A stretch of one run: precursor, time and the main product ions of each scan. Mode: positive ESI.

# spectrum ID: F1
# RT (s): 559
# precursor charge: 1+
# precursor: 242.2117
M/Z;Abundance
79.0544;3
81.0701;13
83.0857;8
91.0542;3
93.0699;8
95.0855;22
97.0648;3
97.1012;4
105.0699;3
107.0856;4
109.1012;15
111.0804;3
119.0856;6
121.1012;3
133.1012;8
147.1169;5
175.1482;13
192.1747;4
193.1588;5
210.1854;28
225.1851;10
242.2115;100
END

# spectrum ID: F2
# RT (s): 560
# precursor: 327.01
M/Z;Abundance
98.9843;100
174.9924;20
251.0003;3
END

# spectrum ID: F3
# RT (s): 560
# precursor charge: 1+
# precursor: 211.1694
M/Z;Abundance
79.0545;9
81.0701;48
83.0858;34
91.0544;13
93.0700;21
95.0856;100
97.0649;15
97.1013;26
105.0700;14
107.0857;13
109.1013;59
111.0806;10
119.0857;32
133.1013;34
135.1170;9
137.0963;10
147.1170;16
149.1327;13
151.1484;15
175.1484;70
193.1589;26
211.1697;17
END

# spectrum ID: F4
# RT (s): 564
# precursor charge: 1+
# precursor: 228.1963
M/Z;Abundance
81.0702;41
83.0858;37
93.0701;12
95.0857;100
97.0650;9
97.1013;28
105.0700;7
107.0857;8
109.1014;62
111.0806;11
119.0857;18
123.1169;8
133.1014;22
135.1171;7
137.0965;9
147.1170;13
149.1327;7
151.1483;11
175.1484;74
193.1590;32
211.1695;12
228.1963;14
END

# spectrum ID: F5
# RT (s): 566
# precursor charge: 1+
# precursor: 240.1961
M/Z;Abundance
79.0546;16
81.0702;45
83.0859;9
91.0542;10
93.0701;23
95.0857;79
97.0650;11
105.0700;12
107.0857;35
109.1014;27
119.0857;20
121.1014;70
123.0807;12
131.0858;24
145.1014;34
159.1170;14
161.1331;9
163.1485;13
187.1484;100
205.1591;23
223.1696;25
240.1967;9
END

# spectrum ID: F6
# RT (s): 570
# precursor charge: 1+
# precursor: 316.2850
M/Z;Abundance
81.0702;96
83.0858;74
93.0700;21
95.0857;100
97.1013;73
107.0857;26
109.1014;62
111.1170;35
119.0857;21
121.1014;25
123.1170;44
133.1014;34
141.1275;29
147.1171;29
155.1433;29
161.1328;26
245.2267;71
263.2372;60
280.2637;27
281.2477;26
298.2751;28
299.2581;34
END

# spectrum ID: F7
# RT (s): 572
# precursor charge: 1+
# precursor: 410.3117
M/Z;Abundance
81.0701;10
83.0858;16
89.0599;80
93.0701;13
95.0857;7
97.0650;8
107.0857;13
109.1014;7
111.0806;8
117.0548;13
121.1014;9
133.0862;37
149.1328;66
167.1433;52
177.1126;9
195.1230;39
199.1696;14
211.1696;100
229.1801;17
273.2063;21
361.2592;50
393.2853;24
END

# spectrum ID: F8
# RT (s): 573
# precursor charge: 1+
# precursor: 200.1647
M/Z;Abundance
79.0546;7
81.0702;100
83.0858;8
85.0650;60
91.0543;10
93.0699;5
95.0857;96
97.0650;9
97.1015;4
99.0806;11
105.0701;15
107.0858;8
119.0858;16
121.1013;15
123.1170;19
128.9508;4
135.1170;3
137.1328;10
147.1170;64
165.1277;47
183.1382;25
200.1651;11
END

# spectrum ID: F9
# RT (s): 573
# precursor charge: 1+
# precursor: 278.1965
M/Z;Abundance
79.0545;8
81.0702;14
83.0857;3
91.0391;12
93.0700;21
95.0857;11
97.0649;7
97.1014;8
109.1013;4
111.1170;10
119.0857;3
121.1014;52
137.0964;14
139.1120;100
169.1226;13
171.1382;28
201.1487;10
229.1440;4
247.1544;76
260.2376;4
261.1701;6
261.2213;4
END

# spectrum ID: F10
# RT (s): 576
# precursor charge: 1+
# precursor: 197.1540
M/Z;Abundance
81.0702;4
83.0494;2
83.0858;5
85.0651;1
95.0857;12
97.1014;5
107.0857;1
109.0650;4
109.1014;5
113.9638;1
123.0807;14
123.1169;1
126.0676;2
127.0756;9
133.1013;1
135.1173;1
137.0965;2
141.0911;5
151.1486;6
179.1069;3
179.1437;1
197.1540;100
END

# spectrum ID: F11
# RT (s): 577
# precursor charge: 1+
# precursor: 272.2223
M/Z;Abundance
81.0701;7
83.0858;4
93.0700;3
95.0856;12
97.0649;2
97.1013;5
107.0857;4
109.1014;5
111.0806;2
111.1170;2
121.1013;10
124.1123;2
135.1170;5
138.1279;4
152.1436;2
177.1641;16
187.1484;6
194.1906;20
195.1746;8
212.2012;4
222.1855;7
240.1962;100
END

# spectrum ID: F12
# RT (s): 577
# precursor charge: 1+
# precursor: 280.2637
M/Z;Abundance
79.0546;4
81.0702;9
82.0655;3
83.0858;4
86.0602;2
91.0543;4
93.0701;5
94.0651;2
95.0857;11
97.1015;2
100.0758;3
105.0702;2
107.0857;4
109.1013;6
119.0858;3
121.1016;4
123.1169;2
133.1013;3
135.1169;2
250.2534;10
262.2531;5
280.2649;100
END

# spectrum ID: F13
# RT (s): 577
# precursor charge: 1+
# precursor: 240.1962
M/Z;Abundance
79.0545;5
81.0702;14
83.0859;11
93.0700;8
95.0857;27
97.1013;12
107.0857;9
109.1014;10
111.0808;5
121.1014;19
124.1122;7
135.1169;9
138.1281;12
152.1438;7
177.1642;20
187.1487;6
194.1907;52
195.1751;7
204.1749;6
212.2011;6
222.1857;10
240.1964;100
END

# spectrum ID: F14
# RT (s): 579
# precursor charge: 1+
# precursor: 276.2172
M/Z;Abundance
81.0702;35
83.0858;35
85.0651;3
87.0807;7
91.0392;15
95.0857;100
97.1013;9
109.1014;33
111.1171;4
149.1328;11
151.1485;71
167.1436;3
169.1590;49
187.1696;4
199.1694;6
208.1694;3
259.1906;35
END

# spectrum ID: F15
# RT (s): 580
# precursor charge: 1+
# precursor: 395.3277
M/Z;Abundance
81.0702;5
93.0701;4
95.0856;5
109.1014;5
112.1024;4
121.1014;4
139.1120;3
145.1013;4
159.1171;3
196.1700;9
209.2019;4
210.1857;100
227.2123;21
311.2371;4
318.2798;5
328.2641;10
329.2480;16
345.2911;7
346.2748;21
363.3015;68
378.3020;4
395.3269;8
END

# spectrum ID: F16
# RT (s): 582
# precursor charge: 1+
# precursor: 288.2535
M/Z;Abundance
88.0759;47
95.0857;3
106.0865;100
117.0549;3
221.1541;4
227.2012;24
239.1654;2
270.2442;4
END

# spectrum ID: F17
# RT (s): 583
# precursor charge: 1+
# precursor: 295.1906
M/Z;Abundance
81.0702;37
83.0858;69
85.0287;36
95.0857;39
101.0235;42
115.0392;77
119.0858;36
121.1014;38
133.1014;57
137.0599;43
147.1171;36
175.1122;64
179.1070;86
193.1226;100
207.1018;44
221.1178;96
221.1530;52
239.1279;50
249.1854;40
263.1646;64
267.1956;76
295.1910;40
END

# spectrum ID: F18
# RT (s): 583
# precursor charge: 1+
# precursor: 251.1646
M/Z;Abundance
139.0392;13
149.0422;2
163.0579;3
177.0734;3
177.0911;2
195.1020;74
233.1543;2
251.1654;100
END

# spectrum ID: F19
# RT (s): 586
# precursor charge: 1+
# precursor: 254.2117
M/Z;Abundance
79.0546;17
81.0702;70
83.0858;28
93.0701;24
95.0857;100
97.1014;20
107.0857;29
109.1014;49
119.0857;23
121.1014;62
123.1171;14
133.1014;18
135.1170;56
137.0962;17
145.1013;21
176.0790;16
201.1641;59
219.1751;26
219.2109;16
222.1859;17
236.1156;22
237.1853;29
END

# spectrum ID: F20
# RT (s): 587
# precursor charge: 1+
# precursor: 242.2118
M/Z;Abundance
81.0700;57
83.0856;39
93.0700;13
95.0855;100
97.1012;66
107.0855;22
109.1012;68
111.0804;9
111.1168;18
119.0856;17
121.1012;19
123.1168;36
125.0961;17
133.1012;33
137.0961;11
147.1168;20
151.1118;12
165.1638;12
189.1638;78
207.1744;37
225.1851;11
242.2115;22
END

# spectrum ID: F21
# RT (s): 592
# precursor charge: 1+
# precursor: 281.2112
M/Z;Abundance
81.0701;5
83.0858;8
87.0443;13
95.0857;10
107.0858;5
109.1013;7
115.0392;100
119.0857;15
121.1014;5
133.1014;23
137.0963;9
147.1170;11
151.1121;17
161.0964;9
175.1120;7
179.1069;22
193.1226;31
207.1386;6
211.1332;8
221.1901;6
225.1485;7
281.2110;39
END

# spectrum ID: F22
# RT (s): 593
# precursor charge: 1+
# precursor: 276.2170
M/Z;Abundance
95.0857;3
99.0806;42
169.1590;100
259.1904;7
END

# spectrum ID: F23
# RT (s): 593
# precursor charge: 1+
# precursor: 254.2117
M/Z;Abundance
79.0545;13
81.0702;61
83.0857;15
91.0544;9
93.0700;24
95.0857;100
97.0650;9
97.1014;9
100.1123;17
107.0857;22
109.1014;60
119.0857;18
121.1013;47
123.1170;12
133.1013;15
135.1169;39
137.0962;12
145.1013;14
201.1640;38
219.1748;16
237.1854;32
254.2128;18
END

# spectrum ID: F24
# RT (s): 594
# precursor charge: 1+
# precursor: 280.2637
M/Z;Abundance
81.0702;92
83.0858;53
93.0701;26
95.0857;100
97.1014;43
100.0759;17
105.0701;17
107.0857;25
109.1014;70
119.0858;24
121.1014;33
123.1170;39
133.1014;39
135.1170;23
147.1170;28
149.1328;19
161.1328;26
163.1484;18
175.1485;19
245.2267;70
263.2372;69
280.2634;50
END

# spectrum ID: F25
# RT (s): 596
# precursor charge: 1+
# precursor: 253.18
M/Z;Abundance
81.0702;6
95.0857;7
97.0285;8
99.0441;3
107.0859;5
109.1014;6
119.0858;5
123.0442;8
123.1169;3
133.1013;5
137.0964;3
141.0548;42
151.1122;5
161.1331;5
165.0702;3
175.1484;6
179.0858;15
179.1070;19
197.1175;100
221.1178;3
221.1532;7
253.1810;20
END

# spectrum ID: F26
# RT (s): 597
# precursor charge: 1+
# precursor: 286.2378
M/Z;Abundance
81.0701;7
83.0858;5
93.0700;4
95.0856;12
97.1013;4
107.0857;4
109.1013;11
121.1013;9
123.1170;3
135.1170;10
138.1279;4
149.1327;4
152.1436;6
166.1593;3
191.1797;14
201.1641;3
208.2063;17
209.1903;8
218.1908;3
226.2169;3
236.2012;7
254.2117;100
END

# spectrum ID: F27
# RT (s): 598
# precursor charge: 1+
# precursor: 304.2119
M/Z;Abundance
79.0545;5
81.0702;32
83.0494;3
85.0650;2
91.0544;64
93.0700;5
95.0857;7
97.0650;3
99.0805;6
105.0701;18
107.0857;9
109.0650;2
119.0857;17
121.1014;12
123.1170;9
137.1328;4
147.1171;75
165.1277;100
197.1539;4
212.2376;30
255.1594;17
END

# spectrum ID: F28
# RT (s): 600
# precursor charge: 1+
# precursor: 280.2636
M/Z;Abundance
81.0702;90
83.0858;51
93.0700;24
95.0857;100
97.1014;38
105.0700;17
107.0857;22
109.1014;67
114.0916;17
119.0857;23
121.1014;30
123.1170;35
133.1014;36
135.1170;20
147.1170;26
149.1328;19
161.1327;22
163.1484;18
175.1485;16
245.2267;70
263.2372;65
280.2637;46
END

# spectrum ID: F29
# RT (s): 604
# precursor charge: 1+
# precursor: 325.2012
M/Z;Abundance
111.0440;6
115.0389;3
153.0546;9
181.0495;6
181.1221;3
191.1066;6
209.1172;100
219.1016;3
237.1121;83
251.1275;3
269.1381;17
293.1742;7
325.2004;5
END

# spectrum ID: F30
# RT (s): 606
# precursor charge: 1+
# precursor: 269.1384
M/Z;Abundance
77.0059;6
81.0702;11
95.0857;17
107.0857;7
109.1014;17
111.0442;10
115.0392;5
121.1014;8
123.1170;14
125.0235;6
135.1170;8
137.1327;6
149.1328;10
153.0549;14
163.1484;9
181.0498;6
181.0862;9
191.1070;8
209.1176;100
213.1123;15
219.2112;12
237.1124;48
END

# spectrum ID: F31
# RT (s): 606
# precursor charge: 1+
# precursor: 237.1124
M/Z;Abundance
81.0701;8
93.0700;7
95.0856;8
107.0856;9
111.0442;23
121.1015;10
125.0599;11
135.1163;7
145.1014;7
149.0964;5
153.0549;19
161.1329;7
163.1120;6
177.1278;5
181.0498;9
181.1226;17
191.1068;20
201.1632;9
209.1175;100
219.1016;5
219.1743;6
237.1102;15
END

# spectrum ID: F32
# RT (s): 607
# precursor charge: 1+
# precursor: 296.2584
M/Z;Abundance
81.0701;58
83.0857;9
85.0650;24
93.0700;9
95.0856;74
97.0649;6
97.1013;7
107.0856;9
109.1013;49
113.0962;9
121.1013;13
123.1169;23
135.1170;11
137.1326;9
149.1327;8
161.1327;16
179.1432;7
195.1745;11
243.2110;8
261.2215;14
279.2319;100
296.2589;15
END

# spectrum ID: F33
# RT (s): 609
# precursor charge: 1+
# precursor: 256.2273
M/Z;Abundance
81.0702;74
83.0858;50
93.0701;14
95.0857;100
97.1014;64
107.0859;19
109.1014;53
111.1170;30
119.0857;16
121.1013;41
123.1171;30
133.1013;25
135.1170;14
137.1327;17
139.1120;18
147.1170;30
161.1326;14
165.1275;13
203.1798;70
221.1904;42
239.2010;16
256.2282;24
END

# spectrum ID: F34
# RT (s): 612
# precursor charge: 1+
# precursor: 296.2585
M/Z;Abundance
79.0545;6
81.0701;31
83.0858;6
93.0700;10
95.0856;30
107.0857;10
109.1013;41
119.0857;15
121.1013;9
123.1169;13
127.1119;100
135.1169;36
137.0963;9
153.1276;17
155.1432;5
169.1225;50
170.1541;7
195.1745;5
243.2109;7
261.2215;16
279.2319;94
296.2622;23
END

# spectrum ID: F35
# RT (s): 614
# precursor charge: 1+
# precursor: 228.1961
M/Z;Abundance
81.0701;43
83.0857;38
93.0700;13
95.0856;100
97.0649;9
97.1013;29
105.0700;7
107.0856;8
109.1013;68
111.0805;11
119.0856;20
123.1169;8
133.1013;24
135.1169;7
137.0962;9
147.1169;13
149.1327;8
151.1483;13
175.1483;80
193.1589;33
211.1694;11
228.1961;15
END

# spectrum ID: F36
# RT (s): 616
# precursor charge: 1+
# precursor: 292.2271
M/Z;Abundance
81.0701;17
85.0650;15
93.0700;18
95.0493;18
95.0856;18
105.0699;13
107.0857;14
109.1013;13
121.1014;15
123.0806;25
133.1013;16
137.0963;66
149.0963;16
151.1120;43
159.1171;14
161.0964;12
163.1120;12
173.1323;14
177.1277;25
191.1434;15
257.1901;16
275.2007;100
END

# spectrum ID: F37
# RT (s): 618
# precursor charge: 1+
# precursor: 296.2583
M/Z;Abundance
79.0545;17
81.0702;81
83.0858;25
93.0700;37
95.0857;84
107.0857;35
109.1014;50
119.0858;17
121.1014;52
123.1170;28
135.1170;43
137.1326;19
147.1171;23
149.1326;23
153.1276;41
161.1328;23
163.1484;21
173.1326;20
233.2267;25
243.2111;44
261.2216;60
279.2319;100
END

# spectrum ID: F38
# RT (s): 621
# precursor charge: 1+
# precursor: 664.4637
M/Z;Abundance
87.0443;24
89.0599;100
121.0649;23
131.0704;8
133.0861;74
147.0807;16
149.0960;6
163.1118;3
165.0913;16
175.0970;5
177.1126;21
191.1065;3
209.1175;5
211.1333;3
221.1390;4
233.1902;31
259.2060;4
277.2162;43
321.2424;8
535.3129;5
647.4382;13
664.4649;10
END

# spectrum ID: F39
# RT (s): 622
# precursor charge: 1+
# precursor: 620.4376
M/Z;Abundance
87.0442;18
89.0599;100
121.0650;25
131.0705;8
133.0861;68
147.0807;15
149.0961;5
163.1117;4
165.0914;19
175.0967;4
177.1127;22
191.1068;4
209.1176;7
221.1390;4
233.1904;34
235.1335;3
259.2065;4
277.2163;43
321.2425;11
491.2853;8
603.4109;19
620.4360;10
END

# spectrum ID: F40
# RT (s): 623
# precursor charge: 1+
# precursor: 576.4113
M/Z;Abundance
87.0443;14
89.0599;100
93.0700;4
121.0649;31
131.0703;5
133.0861;76
135.0804;3
147.0807;16
149.0965;5
163.1122;3
165.0913;25
177.1127;21
191.1068;4
209.1177;9
221.1391;4
233.1904;31
259.2057;3
277.2164;51
321.2428;8
447.2596;16
559.3850;22
576.4107;7
END

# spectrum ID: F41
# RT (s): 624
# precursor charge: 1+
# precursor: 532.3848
M/Z;Abundance
87.0443;11
89.0599;100
93.0700;4
121.0650;43
133.0861;72
147.0807;15
149.0964;4
163.1119;3
165.0913;31
177.1125;21
191.1069;4
209.1177;14
221.1389;3
233.1904;31
259.2056;3
277.2164;46
315.1799;4
321.2428;9
359.2072;4
403.2333;32
515.3586;30
532.3858;6
END

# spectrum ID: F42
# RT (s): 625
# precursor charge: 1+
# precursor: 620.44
M/Z;Abundance
87.0442;17
89.0599;100
121.0649;27
131.0705;7
133.0861;70
147.0806;16
149.0963;6
163.1121;5
165.0913;19
175.0967;4
177.1127;20
191.1066;5
209.1175;7
221.1390;4
233.1903;32
259.2060;4
277.2164;45
321.2428;9
447.3478;4
491.2858;7
603.4113;17
620.4377;8
END

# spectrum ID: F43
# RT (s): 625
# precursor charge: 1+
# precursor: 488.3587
M/Z;Abundance
87.0443;8
89.0599;100
93.0700;7
121.0650;62
133.0861;73
135.0808;2
147.0807;17
149.0965;3
163.1121;3
165.0913;51
167.1070;3
177.1126;20
209.1175;17
233.1904;31
253.1433;3
271.1539;7
277.2163;44
315.1809;5
321.2425;6
359.2070;75
471.3324;39
488.3584;3
END

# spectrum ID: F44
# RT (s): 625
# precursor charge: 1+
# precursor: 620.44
M/Z;Abundance
87.0443;19
89.0599;100
121.0650;28
131.0705;7
133.0861;70
135.0804;3
147.0806;15
149.0962;7
163.1121;5
165.0913;19
175.0966;4
177.1126;20
191.1070;4
209.1173;6
221.1388;4
233.1903;29
259.2058;4
277.2163;44
321.2426;9
491.2856;7
603.4111;15
620.4391;8
END

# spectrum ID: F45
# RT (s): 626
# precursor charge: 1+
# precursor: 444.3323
M/Z;Abundance
87.0442;3
89.0599;66
91.0545;2
93.0700;7
119.0491;2
121.0650;65
133.0861;50
147.0806;10
149.0965;2
165.0913;42
177.1127;8
209.1176;19
227.1284;5
233.1904;16
271.1540;3
277.2163;19
315.1805;100
321.2427;2
427.3062;29
END

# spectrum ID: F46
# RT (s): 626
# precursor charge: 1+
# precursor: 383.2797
M/Z;Abundance
89.0599;59
91.0544;3
93.0700;14
119.0493;2
121.0650;100
133.0862;31
147.0807;9
165.0913;58
177.1127;6
183.1021;4
209.1176;13
227.1280;3
233.1903;8
271.1542;70
277.2166;7
END

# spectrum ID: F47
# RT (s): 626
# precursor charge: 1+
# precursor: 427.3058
M/Z;Abundance
87.0442;4
89.0599;99
91.0543;4
93.0700;14
119.0494;4
119.0856;3
121.0650;100
133.0861;65
135.0805;3
147.0806;15
149.0963;3
163.1120;2
165.0913;61
177.1125;9
209.1176;25
227.1281;5
233.1905;23
271.1545;4
277.2163;22
315.1805;60
427.3080;4
END

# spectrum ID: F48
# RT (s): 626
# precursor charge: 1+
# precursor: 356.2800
M/Z;Abundance
89.0599;24
93.0700;7
95.0492;2
121.0650;62
133.0861;16
139.0755;6
147.0807;4
165.0913;48
183.1020;2
209.1176;3
227.1283;100
END

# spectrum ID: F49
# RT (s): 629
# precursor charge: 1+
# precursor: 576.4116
M/Z;Abundance
87.0443;15
89.0599;100
93.0700;4
121.0650;31
131.0706;5
133.0862;71
135.0807;4
147.0806;14
149.0965;7
163.1120;4
165.0913;24
177.1128;20
209.1175;9
221.1389;4
233.1905;31
270.3161;8
277.2164;49
321.2425;8
447.2586;16
447.3463;4
559.3856;23
576.4151;8
END

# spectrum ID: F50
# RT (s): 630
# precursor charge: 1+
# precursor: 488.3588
M/Z;Abundance
87.0442;8
89.0599;100
91.0543;3
93.0700;8
119.0492;4
121.0649;70
133.0861;71
135.0805;4
147.0806;15
149.0964;6
163.1120;3
165.0913;53
177.1126;20
209.1175;19
233.1902;23
271.1542;6
277.2162;38
315.1804;4
321.2428;5
359.2070;76
447.3489;3
471.3322;33
END

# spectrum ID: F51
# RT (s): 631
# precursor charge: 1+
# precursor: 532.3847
M/Z;Abundance
87.0443;10
89.0599;100
93.0700;5
121.0650;44
133.0861;75
147.0806;16
149.0965;6
163.1121;4
165.0913;33
177.1126;20
191.1070;4
209.1176;15
221.1386;3
233.1903;32
277.2163;45
315.1803;5
321.2428;11
359.2063;3
403.2333;34
447.3481;4
515.3585;34
532.3847;6
END

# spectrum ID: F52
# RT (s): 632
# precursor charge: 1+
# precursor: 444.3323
M/Z;Abundance
87.0442;3
89.0599;68
93.0699;7
119.0493;2
121.0649;65
133.0861;52
147.0806;9
149.0962;3
165.0913;44
177.1127;9
209.1175;19
227.1280;5
233.1903;16
271.1540;3
277.2161;17
315.1805;100
321.2430;2
427.3060;27
END

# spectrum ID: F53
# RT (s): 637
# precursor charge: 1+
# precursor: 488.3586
M/Z;Abundance
87.0443;8
89.0599;100
91.0545;3
93.0702;6
119.0490;4
121.0649;67
133.0861;74
135.0803;3
147.0807;16
149.0969;5
165.0913;51
177.1127;22
191.1075;4
209.1174;19
233.1903;31
271.1538;8
277.2163;49
315.1803;5
321.2425;8
359.2070;85
447.3466;5
471.3323;47
END

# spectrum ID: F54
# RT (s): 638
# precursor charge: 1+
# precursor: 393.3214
M/Z;Abundance
85.1014;17
89.0599;100
97.1013;3
133.0861;48
151.0967;4
177.1124;7
195.1229;3
239.1492;14
END

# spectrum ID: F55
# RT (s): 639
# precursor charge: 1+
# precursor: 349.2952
M/Z;Abundance
85.1014;18
89.0598;100
97.1013;2
107.0704;5
133.0861;37
151.0966;5
177.1124;6
195.1229;23
349.2956;5
END

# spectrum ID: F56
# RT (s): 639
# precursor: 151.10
M/Z;Abundance
77.9990;8
87.0042;18
89.0598;100
107.0704;3
110.0200;3
113.9638;12
131.9745;4
133.0860;2
151.0969;3
END

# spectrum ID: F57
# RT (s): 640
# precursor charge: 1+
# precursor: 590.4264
M/Z;Abundance
85.1013;19
87.0442;12
89.0598;100
121.0649;29
131.0706;5
133.0860;71
135.0805;10
147.0806;14
149.0964;12
163.1118;10
165.0912;19
177.1125;19
193.1228;3
209.1175;8
221.1376;4
247.2057;21
291.2317;46
335.2575;8
447.2596;8
447.3469;4
573.4004;17
590.4337;4
END

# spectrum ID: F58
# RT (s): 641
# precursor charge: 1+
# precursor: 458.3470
M/Z;Abundance
85.1013;4
87.0442;1
89.0598;14
91.0543;1
93.0699;1
121.0649;14
133.0860;11
147.0805;2
149.0962;1
163.1119;1
165.0912;9
177.1125;2
209.1174;4
227.1283;1
247.2058;4
271.1538;1
291.2317;4
315.1803;17
441.3216;5
447.3468;1
458.3460;100
END

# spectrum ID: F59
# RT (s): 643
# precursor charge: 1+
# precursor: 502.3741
M/Z;Abundance
85.1014;17
87.0442;6
89.0599;100
91.0544;5
93.0700;8
119.0493;5
121.0649;60
133.0861;72
135.0806;22
147.0806;14
149.0964;20
163.1121;17
165.0913;35
177.1125;20
209.1175;14
247.2056;6
271.1542;5
291.2318;38
335.2584;7
359.2072;30
447.3494;4
485.3475;32
END

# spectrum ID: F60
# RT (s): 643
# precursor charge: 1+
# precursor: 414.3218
M/Z;Abundance
85.1014;18
89.0598;55
91.0543;2
93.0700;9
121.0649;77
133.0861;30
135.0806;5
147.0806;7
149.0963;4
156.1021;3
163.1120;4
165.0913;47
177.1125;8
183.1020;5
209.1174;14
212.1648;5
227.1281;3
247.2061;4
271.1541;100
291.2317;9
397.2954;17
414.3159;4
END

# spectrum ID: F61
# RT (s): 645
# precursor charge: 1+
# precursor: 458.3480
M/Z;Abundance
85.1014;21
87.0442;4
89.0599;100
91.0543;5
93.0700;13
121.0649;96
133.0860;79
135.0805;20
147.0806;16
149.0963;22
163.1122;7
165.0912;55
177.1122;13
177.1276;9
209.1174;23
227.1277;6
247.2058;7
271.1538;5
291.2317;29
315.1803;85
441.3216;34
447.3482;5
END

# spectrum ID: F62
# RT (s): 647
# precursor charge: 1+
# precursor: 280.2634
M/Z;Abundance
81.0701;85
83.0857;47
93.0700;23
95.0856;100
97.1013;39
100.0757;17
105.0700;17
107.0856;23
109.1013;69
119.0856;26
121.1013;29
123.1169;34
133.1013;34
135.1169;21
147.1170;28
149.1326;20
161.1327;24
163.1483;16
175.1483;17
245.2265;69
263.2370;65
280.2634;47
END

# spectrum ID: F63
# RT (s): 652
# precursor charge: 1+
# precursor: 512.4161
M/Z;Abundance
85.1014;17
87.0442;4
89.0598;100
97.1014;4
99.1169;2
111.1170;3
117.0911;6
133.0861;59
177.1124;18
213.2216;3
221.1384;3
239.1490;2
257.2477;8
283.1754;3
301.2736;6
327.2015;9
447.3472;3
495.3897;16
END

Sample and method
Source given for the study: environmental samples
Acquired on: Q Exactive
Study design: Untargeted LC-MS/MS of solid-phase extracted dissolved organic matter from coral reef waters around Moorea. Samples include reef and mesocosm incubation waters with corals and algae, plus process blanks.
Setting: coral reef, Moorea
Material: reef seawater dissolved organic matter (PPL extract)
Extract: solid-phase extraction (PPL)
Dataset: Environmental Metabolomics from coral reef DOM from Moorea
